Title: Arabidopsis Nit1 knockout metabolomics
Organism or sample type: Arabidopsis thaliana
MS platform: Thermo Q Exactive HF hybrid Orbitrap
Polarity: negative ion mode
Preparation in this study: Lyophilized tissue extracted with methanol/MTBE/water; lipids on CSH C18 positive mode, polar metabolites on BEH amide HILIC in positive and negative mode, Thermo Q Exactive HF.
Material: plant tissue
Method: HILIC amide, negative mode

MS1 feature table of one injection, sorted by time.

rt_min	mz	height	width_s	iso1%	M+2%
9.09	278.0518	1.1e6	4	-	-
9.09	105.0181	1.0e6	4	-	-
9.09	175.0240	9.4e5	5	-	-
9.09	319.0307	9.3e5	7	-	-
9.09	111.0076	8.9e5	6	-	-
9.09	220.0460	8.1e5	4	-	-
9.09	301.0203	8.0e5	3	-	-
9.09	177.0398	6.5e5	12	-	-
9.09	335.0259	6.4e5	13	-	-
9.09	259.0572	5.7e5	5	-	-
9.09	272.9923	5.1e5	3	-	-
9.09	88.9867	5.0e5	4	-	-
9.09	205.0350	4.7e5	8	-	-
9.09	232.0460	4.5e5	8	-	-
9.09	290.0689	3.9e5	4	-	-
9.09	132.4471	3.7e5	3	-	-
9.09	291.0361	3.7e5	7	-	-
9.09	165.0314	3.6e5	4	-	-
9.09	131.6136	3.1e5	3	-	-
9.09	235.0458	1.1e6	5	-	-
9.09	294.0469	9.0e5	6	-	-
9.09	315.0966	7.7e5	3	-	-
9.09	209.0298	6.6e5	5	-	-
9.09	204.9985	4.4e5	3	-	-
9.09	104.0341	4.3e5	11	-	-
9.09	233.0302	3.2e5	4	-	-
9.09	293.0517	2.8e5	4	-	-
9.10	218.0124	8.0e5	4	-	-
9.11	91.0024	1.9e6	12	-	-
9.11	293.0992	4.4e5	4	-	-
9.12	187.1194	1.7e6	2	-	-
9.12	245.0544	4.9e5	2	-	-
9.13	168.0423	3.8e6	4	4	-
9.13	313.0445	1.9e6	3	11	-
9.13	369.0847	5.4e5	2	-	-
9.13	262.0570	5.2e5	2	-	-
9.13	273.0254	5.1e5	7	-	-
9.13	387.0573	5.0e5	3	-	-
9.13	201.0399	3.9e5	9	-	-
9.13	413.0736	3.8e5	2	-	-
